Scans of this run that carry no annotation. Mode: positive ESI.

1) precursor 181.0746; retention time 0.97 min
<pre>
181.073 (100),
163.080 (16),
159.968 (12),
159.944 (5),
138.068 (14),
135.947 (14)
</pre>

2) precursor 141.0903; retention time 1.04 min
<pre>
141.093 (100),
125.096 (17),
123.079 (18),
112.076 (20),
99.084 (25),
97.064 (95),
95.085 (31)
</pre>

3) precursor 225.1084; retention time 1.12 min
<pre>
225.111 (100),
209.156 (21),
207.130 (25),
207.063 (22),
191.187 (14),
191.148 (19),
183.048 (29),
182.953 (13),
179.060 (20),
173.130 (16),
117.055 (20)
</pre>

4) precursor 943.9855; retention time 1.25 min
<pre>
943.988 (100),
907.077 (19),
623.945 (8),
616.971 (18),
608.467 (24),
577.496 (13),
546.929 (13),
512.913 (10),
497.919 (5),
476.700 (12),
462.434 (26),
183.093 (15),
115.038 (14)
</pre>

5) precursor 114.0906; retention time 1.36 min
<pre>
114.091 (100),
113.960 (10),
113.097 (11),
113.071 (14)
</pre>

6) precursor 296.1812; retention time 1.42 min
<pre>
279.201 (16),
263.143 (9),
244.883 (9),
204.109 (7),
193.205 (6),
184.149 (12),
184.114 (11),
184.079 (16),
183.140 (14),
183.101 (100),
179.106 (13),
125.083 (10)
</pre>

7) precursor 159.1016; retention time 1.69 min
<pre>
159.105 (60),
142.094 (16),
141.091 (100),
140.850 (14),
140.069 (21),
125.096 (16),
123.079 (16),
114.103 (17),
113.097 (14),
99.081 (49),
97.066 (27),
95.081 (13),
81.070 (13)
</pre>

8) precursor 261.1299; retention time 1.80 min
<pre>
261.129 (100),
243.156 (11),
227.160 (11),
225.106 (16),
224.171 (15),
224.133 (8),
223.120 (12),
221.093 (11),
220.052 (12),
217.081 (15),
209.078 (10),
207.217 (13),
202.108 (14),
202.072 (12),
197.072 (11),
197.050 (16),
195.101 (19),
191.036 (18),
168.097 (10),
158.996 (10),
153.007 (12),
141.094 (12),
115.978 (13),
113.059 (14),
107.088 (12),
102.056 (15),
97.088 (15)
</pre>

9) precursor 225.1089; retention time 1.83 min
<pre>
225.110 (100),
223.096 (15),
209.139 (18),
209.116 (16),
207.142 (25),
205.078 (12),
193.081 (15),
181.043 (12),
174.096 (15),
166.123 (15),
160.971 (11),
159.967 (21),
151.076 (17),
150.065 (19),
149.064 (19),
139.076 (20),
129.122 (11),
127.111 (20)
</pre>

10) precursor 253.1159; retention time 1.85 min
<pre>
251.092 (11),
235.098 (15),
220.909 (5),
217.154 (17),
201.132 (24),
194.086 (22),
193.083 (100),
191.030 (16),
179.055 (16),
124.031 (32),
100.081 (25)
</pre>

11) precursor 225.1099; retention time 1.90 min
<pre>
225.109 (100),
209.152 (24),
181.129 (18),
181.086 (18),
179.140 (28),
178.124 (23),
167.106 (21),
166.120 (21),
149.090 (18),
127.086 (23),
111.070 (15),
108.842 (20),
97.064 (28),
94.064 (6),
85.060 (29)
</pre>

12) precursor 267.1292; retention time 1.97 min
<pre>
267.132 (100),
233.178 (22),
223.117 (19),
220.076 (17),
213.146 (17),
213.068 (23),
201.093 (34),
199.104 (8),
176.064 (7),
151.806 (5),
151.074 (16)
</pre>

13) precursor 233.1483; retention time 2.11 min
<pre>
233.149 (100),
217.143 (27),
217.110 (27),
215.061 (36),
197.123 (27),
187.095 (24),
173.078 (18),
172.136 (26),
154.127 (25),
137.061 (25),
115.036 (33),
111.081 (18)
</pre>

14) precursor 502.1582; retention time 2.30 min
<pre>
502.159 (100),
500.295 (8),
486.138 (8),
483.183 (9),
472.124 (10),
471.111 (11),
468.694 (8),
444.416 (8),
411.124 (8),
384.188 (13),
351.027 (10),
332.158 (10),
326.092 (9),
318.079 (8),
309.206 (9),
309.143 (10),
301.128 (8),
282.103 (10),
281.742 (9),
275.050 (9),
274.047 (10),
272.187 (9),
268.974 (11),
262.162 (8),
245.138 (16),
239.022 (11),
237.117 (7),
195.034 (8),
191.033 (9),
187.019 (9),
186.083 (8),
185.086 (11),
180.112 (8),
176.109 (7),
171.027 (8),
163.059 (8)
</pre>

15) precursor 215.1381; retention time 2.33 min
<pre>
215.138 (100),
199.084 (4),
181.078 (13),
179.108 (6),
179.071 (7),
156.111 (9),
155.104 (20),
155.068 (9),
150.079 (12),
137.096 (9),
127.113 (13),
125.080 (7),
121.101 (8),
113.060 (8),
111.089 (9),
99.044 (6),
81.074 (10)
</pre>

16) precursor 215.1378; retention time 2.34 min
<pre>
215.139 (100),
199.129 (9),
199.093 (9),
198.147 (20),
197.119 (14),
195.123 (14),
179.107 (13),
175.104 (13),
173.005 (7),
170.060 (13),
155.108 (26),
153.078 (12),
151.079 (16),
125.098 (12),
109.058 (11),
99.044 (16),
95.085 (15),
84.091 (12)
</pre>

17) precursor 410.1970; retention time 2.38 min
<pre>
394.207 (52),
393.199 (67),
353.165 (45),
351.229 (36),
349.176 (50),
313.141 (31),
304.122 (38),
299.148 (100),
283.071 (40),
278.174 (55),
276.204 (38),
265.150 (52),
265.063 (36),
257.067 (43),
255.110 (67),
247.085 (60),
247.054 (48),
244.149 (48),
241.143 (86),
239.087 (64),
227.130 (60),
227.067 (67),
217.093 (64),
191.074 (55),
189.128 (50),
188.996 (48),
123.041 (74),
113.069 (60),
109.063 (50),
97.062 (60)
</pre>

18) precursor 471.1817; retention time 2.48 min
<pre>
471.181 (100),
469.169 (11),
440.166 (12),
412.901 (14),
411.086 (13),
399.133 (16),
397.159 (16),
396.131 (11),
384.708 (12),
383.214 (11),
382.139 (11),
356.207 (18),
350.189 (13),
337.077 (14),
310.135 (14),
307.057 (11),
285.095 (13),
283.152 (19),
281.155 (13),
273.076 (15),
272.053 (14),
269.040 (14),
259.073 (11),
253.110 (14),
246.079 (16),
241.038 (11),
234.090 (13),
233.087 (12),
227.139 (11),
221.093 (13),
217.049 (12),
205.084 (12),
203.050 (12),
201.045 (13),
191.072 (11),
177.054 (18)
</pre>

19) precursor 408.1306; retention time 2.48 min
<pre>
408.130 (54),
406.207 (11),
406.171 (14),
357.050 (12),
330.104 (18),
318.123 (12),
313.166 (14),
283.105 (13),
279.161 (13),
278.160 (100),
277.089 (16),
269.082 (11),
268.082 (19),
264.098 (18),
251.140 (16),
251.071 (12),
250.071 (14),
237.112 (12),
231.058 (13),
229.166 (15),
229.052 (13),
226.081 (22),
207.105 (15),
184.076 (19),
179.093 (22),
167.066 (14),
166.038 (11),
163.113 (13),
162.067 (16),
157.126 (16),
141.167 (16),
141.094 (16),
127.038 (16),
125.043 (21),
124.043 (13),
106.029 (21)
</pre>

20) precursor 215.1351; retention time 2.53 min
<pre>
215.138 (100),
199.071 (8),
197.114 (12),
197.078 (12),
174.967 (6),
161.094 (12),
155.107 (31),
120.084 (11),
101.034 (7),
95.083 (9),
85.038 (10)
</pre>

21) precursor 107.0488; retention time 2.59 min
<pre>
107.084 (28),
107.048 (100)
</pre>

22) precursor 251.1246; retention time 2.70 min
<pre>
251.126 (100),
249.087 (27),
235.153 (24),
235.129 (12),
233.124 (16),
218.221 (8),
218.148 (19),
218.115 (22),
217.141 (56),
216.140 (13),
191.119 (18),
164.983 (17),
143.105 (24),
139.050 (9),
129.052 (15),
126.101 (27),
125.096 (22),
107.083 (22),
95.085 (20)
</pre>

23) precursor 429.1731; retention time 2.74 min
<pre>
427.260 (19),
324.193 (16),
320.193 (16),
314.185 (19),
301.087 (17),
269.131 (18),
267.158 (22),
259.111 (18),
258.195 (15),
252.131 (32),
251.129 (100),
243.067 (27),
240.086 (16),
239.100 (15),
234.119 (20),
233.117 (51),
227.133 (21),
227.109 (17),
227.040 (15),
225.162 (15),
223.141 (20),
223.108 (19),
221.119 (30),
219.100 (16),
205.080 (24),
187.079 (17),
181.082 (15),
179.054 (26),
177.057 (16),
173.057 (20),
161.057 (16),
158.086 (15),
155.085 (17),
133.046 (20),
125.021 (22),
97.037 (25)
</pre>

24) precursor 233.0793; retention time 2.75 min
<pre>
233.079 (67),
227.052 (24),
217.141 (20),
217.111 (100),
217.087 (29),
215.132 (25),
200.084 (25),
197.117 (19),
197.081 (22),
192.067 (21),
181.119 (14),
178.087 (28),
177.007 (17),
160.110 (23),
155.103 (17),
155.070 (20),
143.071 (17),
126.125 (20),
125.038 (12)
</pre>

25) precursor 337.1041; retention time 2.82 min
<pre>
337.106 (100),
335.157 (14),
319.182 (24),
319.090 (23),
318.208 (25),
317.182 (17),
305.346 (24),
304.695 (11),
304.320 (21),
303.258 (16),
299.090 (22),
293.138 (23),
277.149 (22),
276.158 (23),
275.127 (21),
270.145 (10),
265.170 (16),
259.140 (28),
247.139 (23),
246.179 (17),
246.010 (20),
238.109 (18),
220.093 (29),
205.118 (19),
205.089 (30),
196.140 (21),
193.084 (13),
192.141 (18),
182.106 (17),
181.121 (23),
178.124 (11),
177.073 (23),
166.051 (25),
157.131 (14),
126.090 (23),
104.055 (23)
</pre>

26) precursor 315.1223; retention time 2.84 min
<pre>
305.095 (28),
299.184 (15),
298.211 (19),
295.084 (17),
280.144 (24),
279.136 (45),
278.177 (15),
271.049 (23),
267.233 (17),
264.118 (17),
250.097 (18),
240.117 (17),
237.092 (34),
223.123 (43),
223.075 (16),
222.110 (15),
211.070 (16),
210.067 (15),
209.061 (20),
207.088 (18),
206.066 (17),
197.112 (15),
197.047 (27),
195.084 (21),
193.070 (15),
185.085 (21),
183.091 (18),
169.085 (17),
155.115 (17),
150.062 (41),
149.062 (100),
149.003 (21),
143.111 (15),
139.109 (18),
131.048 (18),
108.081 (22)
</pre>

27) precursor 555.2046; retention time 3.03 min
<pre>
546.194 (13),
495.297 (13),
492.522 (18),
492.314 (14),
429.085 (13),
405.186 (17),
371.082 (12),
361.129 (14),
343.101 (19),
337.197 (13),
319.107 (22),
312.057 (13),
309.169 (19),
295.160 (30),
293.134 (16),
291.115 (12),
285.166 (12),
285.140 (16),
280.130 (11),
263.121 (12),
242.096 (11),
241.204 (13),
227.100 (11),
214.142 (12),
196.142 (11),
193.086 (34),
181.089 (23),
181.049 (100),
180.985 (13),
176.036 (18),
167.073 (11),
163.077 (11),
162.059 (12),
160.103 (15),
151.047 (15),
121.101 (13)
</pre>

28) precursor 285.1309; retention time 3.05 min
<pre>
285.130 (100),
283.147 (10),
269.174 (13),
269.134 (25),
269.079 (9),
268.198 (10),
267.161 (14),
266.082 (15),
251.052 (10),
249.152 (16),
243.126 (7),
242.174 (13),
210.102 (16),
198.150 (14),
195.101 (13),
184.049 (23),
183.113 (14),
183.105 (11),
183.099 (12),
173.097 (18),
149.134 (13),
143.066 (10),
139.076 (16),
125.087 (13),
121.073 (14),
121.003 (17),
114.092 (21),
101.058 (12),
97.043 (7),
95.079 (11)
</pre>

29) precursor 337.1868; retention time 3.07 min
<pre>
337.184 (100),
335.204 (24),
335.156 (30),
321.188 (21),
321.163 (25),
319.170 (40),
302.149 (26),
300.189 (27),
293.096 (24),
283.145 (21),
282.016 (24),
279.158 (22),
277.140 (28),
277.114 (26),
261.131 (20),
260.131 (27),
251.124 (46),
245.149 (22),
240.157 (24),
233.129 (37),
227.112 (29),
219.031 (32),
218.153 (30),
203.132 (33),
197.134 (41),
194.056 (23),
166.053 (30),
157.138 (32),
156.139 (32),
153.056 (33),
145.091 (34),
139.107 (29),
139.050 (24),
138.127 (38),
121.044 (39),
109.063 (30)
</pre>

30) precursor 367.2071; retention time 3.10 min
<pre>
367.210 (100),
365.192 (32),
365.139 (42),
365.087 (17),
349.239 (19),
349.190 (18),
349.162 (21),
347.915 (37),
347.180 (20),
341.103 (16),
338.174 (18),
322.042 (27),
317.686 (20),
316.080 (24),
315.181 (22),
312.165 (24),
309.172 (16),
293.171 (25),
289.138 (20),
266.153 (23),
239.143 (16),
237.144 (20),
236.134 (41),
228.043 (20),
227.118 (19),
218.131 (43),
211.096 (18),
199.085 (20),
197.142 (16),
195.120 (26),
193.978 (21),
189.115 (23),
174.157 (21),
153.085 (18),
149.093 (20),
128.078 (16)
</pre>

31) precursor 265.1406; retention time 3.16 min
<pre>
265.140 (100),
263.160 (17),
263.121 (15),
263.076 (11),
257.080 (12),
249.247 (11),
249.152 (13),
249.109 (28),
247.245 (9),
247.142 (11),
246.141 (12),
243.092 (12),
235.094 (10),
231.139 (11),
231.109 (11),
231.054 (10),
229.154 (9),
229.133 (17),
217.088 (15),
211.145 (11),
209.117 (34),
205.086 (14),
203.081 (14),
185.110 (16),
173.060 (11),
167.105 (17),
157.121 (15),
156.052 (17),
121.064 (12),
111.077 (10),
109.063 (10),
105.033 (12),
101.060 (17),
99.040 (12),
97.037 (9),
87.081 (11)
</pre>

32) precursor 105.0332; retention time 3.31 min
<pre>
105.368 (10),
105.075 (13),
105.034 (100)
</pre>

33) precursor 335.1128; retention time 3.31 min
<pre>
333.245 (38),
319.196 (34),
316.147 (30),
314.164 (54),
303.129 (86),
301.184 (50),
301.136 (58),
300.103 (62),
299.141 (20),
298.197 (46),
298.164 (28),
297.161 (34),
283.145 (46),
280.187 (44),
275.166 (64),
273.076 (26),
262.195 (42),
233.078 (48),
209.127 (72),
203.109 (56),
173.091 (46),
167.074 (60),
155.028 (72),
150.070 (100),
139.067 (44),
123.042 (66)
</pre>

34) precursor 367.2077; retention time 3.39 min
<pre>
367.209 (100),
365.195 (18),
349.226 (10),
348.172 (10),
347.210 (10),
347.117 (12),
323.143 (11),
322.142 (11),
310.174 (10),
293.134 (27),
289.158 (11),
284.117 (9),
271.150 (10),
267.197 (9),
252.134 (15),
251.126 (59),
247.129 (10),
245.117 (9),
240.759 (14),
235.131 (14),
234.128 (11),
233.127 (9),
226.119 (10),
223.102 (13),
216.140 (9),
209.075 (11),
207.102 (11),
183.100 (11),
175.112 (13),
173.157 (11),
165.097 (15),
164.053 (17),
151.049 (14),
147.081 (10),
146.110 (13),
111.041 (10)
</pre>

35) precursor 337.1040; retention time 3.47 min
<pre>
337.107 (100),
335.184 (42),
335.105 (9),
322.331 (11),
321.163 (8),
320.205 (13),
319.189 (13),
317.203 (11),
301.184 (17),
301.094 (27),
287.039 (21),
280.113 (17),
279.158 (11),
277.188 (22),
265.153 (23),
255.104 (14),
247.148 (12),
246.147 (21),
243.141 (14),
222.074 (19),
221.075 (16),
219.087 (14),
215.087 (24),
209.969 (7),
198.072 (21),
191.038 (18),
169.103 (20),
167.107 (21),
157.100 (19)
</pre>

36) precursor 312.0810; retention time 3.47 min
<pre>
312.081 (61),
297.147 (40),
295.121 (44),
293.213 (96),
293.177 (48),
293.147 (29),
277.254 (29),
277.150 (46),
276.166 (37),
257.044 (29),
247.076 (35),
246.094 (38),
237.090 (48),
230.165 (38),
225.105 (40),
221.896 (39),
218.021 (42),
217.163 (37),
211.165 (38),
210.128 (33),
195.028 (46),
174.128 (42),
174.059 (37),
172.060 (28),
162.079 (48),
157.103 (38),
156.074 (100),
156.003 (65),
139.055 (30),
127.116 (28),
123.075 (32),
121.063 (51),
111.081 (33),
107.024 (32),
97.066 (33),
95.089 (38)
</pre>

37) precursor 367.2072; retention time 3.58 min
<pre>
367.207 (100),
365.197 (51),
350.215 (19),
349.202 (47),
348.302 (30),
309.161 (54),
304.240 (20),
298.105 (20),
291.174 (22),
289.178 (21),
285.273 (27),
268.116 (19),
251.156 (24),
249.146 (17),
235.143 (24),
231.139 (20),
225.098 (28),
217.084 (17),
216.029 (29),
197.072 (29),
195.097 (36),
191.102 (30),
188.118 (25),
185.096 (17),
183.094 (26),
181.119 (19),
179.058 (17),
171.119 (20),
165.128 (19),
160.085 (22),
159.056 (22),
153.090 (20),
143.097 (19),
123.080 (22),
101.058 (23),
100.050 (25)
</pre>

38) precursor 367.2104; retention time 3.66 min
<pre>
367.210 (100),
365.258 (24),
365.194 (74),
365.139 (32),
351.210 (46),
349.185 (25),
348.183 (17),
347.190 (18),
347.160 (17),
334.198 (26),
322.904 (26),
307.168 (24),
302.170 (17),
302.090 (17),
291.125 (16),
273.158 (18),
249.111 (35),
247.095 (24),
229.103 (17),
227.103 (24),
223.099 (18),
198.119 (19),
198.094 (21),
193.109 (23),
183.056 (16),
181.124 (20),
167.148 (15),
165.092 (37),
142.094 (24),
131.096 (36),
127.116 (17),
115.079 (24),
113.058 (15),
99.044 (16),
95.009 (22),
85.029 (24)
</pre>

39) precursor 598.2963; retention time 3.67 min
<pre>
598.294 (70),
596.337 (12),
549.312 (7),
511.142 (8),
481.246 (6),
455.306 (7),
445.219 (8),
436.114 (8),
383.206 (7),
375.221 (7),
375.183 (11),
366.199 (7),
354.173 (8),
353.233 (6),
340.184 (6),
328.160 (9),
320.164 (7),
319.121 (6),
311.146 (7),
311.093 (7),
309.108 (9),
295.118 (6),
281.154 (6),
244.145 (7),
223.152 (7),
201.028 (8),
193.122 (7),
191.111 (7),
184.104 (6),
184.073 (100),
183.808 (6),
165.044 (8),
143.107 (6),
137.066 (7),
124.991 (8),
121.066 (6)
</pre>

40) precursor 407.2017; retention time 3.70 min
<pre>
407.204 (100),
391.295 (25),
389.233 (20),
377.191 (19),
369.940 (20),
363.225 (18),
350.156 (20),
341.137 (16),
327.216 (25),
309.091 (26),
307.165 (29),
285.186 (25),
252.127 (19),
251.125 (78),
235.138 (16),
233.113 (19),
232.221 (18),
227.124 (16),
225.162 (16),
222.128 (16),
222.009 (20),
215.023 (18),
213.086 (18),
199.203 (18),
179.066 (19),
177.092 (21),
176.065 (18),
173.125 (22),
173.097 (22),
173.055 (16),
159.101 (17),
153.002 (16),
151.074 (19),
133.106 (28),
133.080 (20),
123.078 (21)
</pre>

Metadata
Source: Homo sapiens
Mass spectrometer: maXis
Study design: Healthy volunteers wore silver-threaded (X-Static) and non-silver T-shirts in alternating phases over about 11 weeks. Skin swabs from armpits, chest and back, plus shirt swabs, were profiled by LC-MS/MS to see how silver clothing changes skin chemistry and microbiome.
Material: skin swab, lower back
Time: Week 12
Method: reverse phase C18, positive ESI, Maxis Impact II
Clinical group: healthy
Title: Lululemon clothes study
Keywords: clothes, beauty
